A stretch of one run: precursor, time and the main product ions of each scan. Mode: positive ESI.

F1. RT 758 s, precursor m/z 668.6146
196.122 22
200.140 9
210.136 100
211.138 10
214.090 17
228.159 33
339.162 4
441.231 21
455.270 11
541.289 23
542.291 9
555.308 14
556.281 5
632.588 5
633.538 4
640.381 9
641.420 5
648.220 5
649.180 9
649.411 5
650.604 46
651.587 19
652.502 4
663.404 5

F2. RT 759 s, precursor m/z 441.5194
171.121 5
173.065 6
187.094 7
199.096 5
201.110 11
225.040 6
227.089 8
241.080 6
255.197 6
257.150 15
265.161 6
267.135 17
268.182 5
269.125 7
281.186 9
283.132 11
285.167 34
286.124 7
289.204 5
293.183 8
307.172 12
321.224 13
325.139 6
333.230 5
339.175 7
381.231 7
391.285 100
392.245 20
407.217 7
409.303 67
410.286 20
411.267 5
422.254 6
423.300 30
424.223 37
425.291 9

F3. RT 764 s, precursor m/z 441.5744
161.141 7
175.125 9
187.138 7
201.074 6
217.129 8
225.188 7
227.153 6
237.148 6
241.153 6
247.159 6
255.117 7
257.177 10
265.156 11
267.147 14
268.149 9
269.132 14
281.208 11
283.096 15
285.146 42
286.154 8
289.173 8
307.140 13
309.197 6
321.162 13
339.162 12
340.161 7
381.347 8
391.248 100
392.274 32
409.276 86
410.206 15
411.265 7
422.183 12
423.285 32
424.257 21
425.260 8

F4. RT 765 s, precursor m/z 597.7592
199.017 16
230.986 7
259.067 100
260.047 18
292.846 4
293.077 5
296.178 4
311.090 7
327.096 36
328.131 5
445.266 11
538.245 5
551.313 5
565.375 22
566.382 12
569.421 5
570.208 8
577.599 5
579.284 7
580.321 4
581.304 4

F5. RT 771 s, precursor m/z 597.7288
199.080 19
231.036 12
244.898 4
259.028 100
260.056 7
311.130 16
327.107 26
328.066 5
431.241 5
445.322 6
565.472 14
566.449 10
569.411 7
578.233 12
579.304 4
581.053 7
584.523 5

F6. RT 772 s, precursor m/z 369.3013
177.148 4
215.153 4
227.152 4
241.225 5
259.119 7
267.130 6
273.137 8
295.167 7
299.235 5
313.214 8
323.263 51
324.259 10
325.287 8
333.207 5
351.246 100
352.232 35

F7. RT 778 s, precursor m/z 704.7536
232.141 12
250.107 4
350.166 100
351.168 14
364.184 15
365.193 5
368.153 8
477.273 23
577.272 90
578.321 24
591.238 12

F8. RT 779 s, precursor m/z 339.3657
163.185 4
177.214 4
181.173 5
191.169 5
209.189 5
213.162 7
227.211 7
237.239 5
241.216 10
251.250 4
255.188 11
269.219 7
303.297 32
304.268 8
321.295 100
322.317 16

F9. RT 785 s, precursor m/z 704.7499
232.150 19
350.174 92
351.148 14
364.187 4
368.125 11
477.253 19
478.240 4
577.262 100
578.268 22
579.335 6

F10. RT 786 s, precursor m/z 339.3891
163.113 16
173.134 15
174.959 7
177.017 13
181.042 14
191.097 11
199.074 26
201.082 9
209.243 8
213.126 11
219.211 9
222.178 11
222.898 10
233.053 8
241.097 15
247.233 8
265.210 9
280.141 8
303.264 55
304.270 21
311.022 11
321.287 100
322.201 26

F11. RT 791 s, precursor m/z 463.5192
355.182 100
356.157 19
404.168 4
409.220 4
417.176 5
419.266 7
427.250 5
444.285 8
445.290 13
446.383 9

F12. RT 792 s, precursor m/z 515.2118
228.262 8
256.211 24
257.231 20
283.277 14
311.323 11
347.200 4
395.297 100
396.268 27
397.369 6
427.223 6
435.273 32
436.245 8
471.330 5
495.337 7
496.272 4
497.297 5

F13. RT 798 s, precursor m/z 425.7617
161.044 4
197.126 7
239.194 7
253.169 4
255.168 37
256.208 6
267.134 4
281.158 8
283.130 56
284.214 10
295.197 5
299.131 12
301.166 20
302.112 8
309.233 9
311.125 5
323.188 7
327.149 7
337.164 15
338.194 5
341.196 6
355.158 5
363.259 8
379.253 32
380.282 10
381.302 26
383.217 15
392.340 6
397.312 21
398.214 9
407.268 100
408.265 25
409.282 16

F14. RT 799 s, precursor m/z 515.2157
169.077 10
256.117 8
257.227 10
271.195 7
281.146 7
283.298 11
347.165 14
356.303 7
359.804 7
381.451 13
384.234 12
391.175 10
395.303 100
396.294 11
397.013 9
401.240 7
411.492 6
435.323 24
436.363 16
437.253 7
446.459 6
448.148 9
457.178 8
471.168 6
476.148 7
477.146 7
478.327 7
481.346 26
485.229 7
495.297 17
496.151 21
496.435 8
497.054 17
497.243 13
507.288 28
509.084 8

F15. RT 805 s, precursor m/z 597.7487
198.984 10
200.096 5
230.976 8
259.062 100
260.043 15
293.095 7
311.060 13
327.098 29
445.327 16
565.356 13
566.265 6

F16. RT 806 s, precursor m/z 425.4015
165.106 9
185.156 7
195.127 10
197.169 7
211.027 11
213.105 34
237.082 8
249.108 9
253.107 14
255.151 9
263.144 9
265.145 16
266.190 8
267.151 100
268.157 21
283.120 9
297.143 16
298.156 9
299.153 10
300.094 7
303.168 8
307.229 14
309.168 12
321.173 34
322.186 15
335.261 7
339.164 7
379.284 17
391.271 56
392.219 32
393.262 11
405.273 7
406.265 11
407.291 31
408.251 31
414.714 6

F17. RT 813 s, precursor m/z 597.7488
199.007 15
200.045 5
231.123 6
245.036 6
259.054 100
260.078 8
311.109 5
327.106 35
328.068 5
445.301 13
565.349 14
566.310 8

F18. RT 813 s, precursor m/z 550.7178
282.316 9
294.266 100
295.257 19
300.303 17
532.505 6

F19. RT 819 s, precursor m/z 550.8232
282.280 7
294.293 100
295.258 18
296.250 18
300.263 16
301.249 6
532.325 7

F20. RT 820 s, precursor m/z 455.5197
173.107 18
185.151 13
213.146 14
239.129 16
267.136 19
269.099 9
279.145 13
281.126 19
283.180 9
285.124 8
293.200 17
295.189 8
297.036 9
299.121 16
307.206 15
309.115 16
321.213 28
325.089 16
339.154 20
340.200 9
341.203 21
353.140 10
373.130 9
383.269 35
390.288 9
391.243 18
392.295 15
395.298 17
397.334 24
405.333 16
413.175 9
415.200 42
423.291 100
424.282 35
437.279 54
438.283 16

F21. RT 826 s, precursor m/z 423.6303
195.105 7
213.108 22
223.161 5
227.123 8
263.186 10
265.154 6
267.163 100
268.152 21
293.224 5
303.162 6
307.177 9
321.186 30
322.198 8
391.261 26
392.217 4

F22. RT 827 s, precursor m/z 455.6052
173.102 8
183.018 5
205.003 6
225.038 6
229.065 6
239.168 7
247.034 7
251.085 7
267.181 8
297.016 8
299.188 15
307.228 6
309.152 6
321.232 10
327.103 5
339.156 5
341.355 8
363.187 5
365.289 5
383.314 9
391.310 6
397.280 11
405.221 7
410.242 5
413.184 18
414.363 7
415.218 100
420.145 11
421.200 7
423.312 27
424.287 19
424.431 5
436.016 6
437.241 25
438.299 14
448.842 5

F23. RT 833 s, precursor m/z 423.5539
185.170 5
195.110 6
213.104 22
223.138 7
227.107 7
251.147 5
263.185 10
265.106 5
267.129 100
268.166 20
307.204 15
321.179 31
391.294 26
392.263 5

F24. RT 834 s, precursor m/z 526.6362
270.278 100
271.310 19
282.284 8
300.299 17
508.428 4
509.455 4

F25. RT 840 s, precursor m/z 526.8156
270.277 100
271.258 20
282.261 8
300.266 25
508.513 8

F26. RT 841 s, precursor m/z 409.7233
133.142 8
134.079 8
162.045 26
189.082 19
190.067 51
203.026 7
215.071 11
217.126 9
229.108 16
244.081 5
249.130 6
256.036 6
257.116 9
267.172 11
269.149 9
271.181 4
281.177 5
283.140 91
284.199 17
285.159 100
286.155 15
289.153 17
310.111 7
311.162 6
313.199 6
339.242 21
340.268 5
353.267 22
365.234 4
373.353 5
376.287 13
377.221 6
391.272 28
392.352 8
393.121 7
393.324 6

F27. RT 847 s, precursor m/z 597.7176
199.072 19
231.136 10
245.158 5
257.181 4
259.016 100
260.032 26
261.110 9
283.216 5
293.179 5
299.057 4
311.087 5
322.679 5
327.088 52
343.213 7
344.283 8
370.188 4
391.367 5
414.272 5
451.178 5
463.255 4
538.348 4
553.835 7
557.272 4
565.331 8
569.427 15
579.161 12
580.366 5
580.685 11
586.116 4

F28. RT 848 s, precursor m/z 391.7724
149.013 100
150.063 10
167.007 24
209.123 5
211.160 12
249.132 8
260.271 6
260.807 8
261.180 5
263.169 27
264.157 5
267.132 57
268.154 8
279.085 28
281.199 29
282.199 5
294.181 6
295.208 4
303.183 16
307.166 7
319.178 4
321.183 14
322.201 5
333.184 4
373.202 7

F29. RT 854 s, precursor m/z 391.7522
113.104 7
149.009 100
150.029 7
166.984 18
185.088 5
197.120 6
209.120 4
211.149 8
233.130 4
237.104 5
249.179 5
260.224 4
263.119 15
265.172 4
267.110 28
268.158 8
279.045 37
280.093 4
281.155 17
289.084 8
293.161 6
303.182 8
307.178 6
320.129 4
321.148 13
333.162 6
373.239 7
375.183 9
376.258 5

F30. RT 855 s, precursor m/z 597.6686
199.084 19
226.970 9
231.080 23
259.070 100
260.095 13
261.005 8
270.147 11
297.289 6
309.135 5
311.225 7
313.085 6
315.020 6
321.194 5
327.130 41
341.138 9
342.311 5
344.149 7
405.058 6
445.336 13
459.461 5
477.404 12
478.372 12
479.272 6
481.282 6
551.255 16
552.269 8
555.375 10
561.343 6
565.276 8
568.960 5
569.329 6
577.304 6
578.493 10
579.314 8
579.746 12
587.653 6

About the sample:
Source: Fungi
Instrument: amaZon X
Preparation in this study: Crude extracts of fungal strains in pure culture analysed by UPLC-ESI-MS/MS on an amaZon X ion trap.
Setting: root endosphere isolate
Material: crude extract of pure fungal culture
Method: UPLC-ESI-MS/MS, amaZon X
Dataset: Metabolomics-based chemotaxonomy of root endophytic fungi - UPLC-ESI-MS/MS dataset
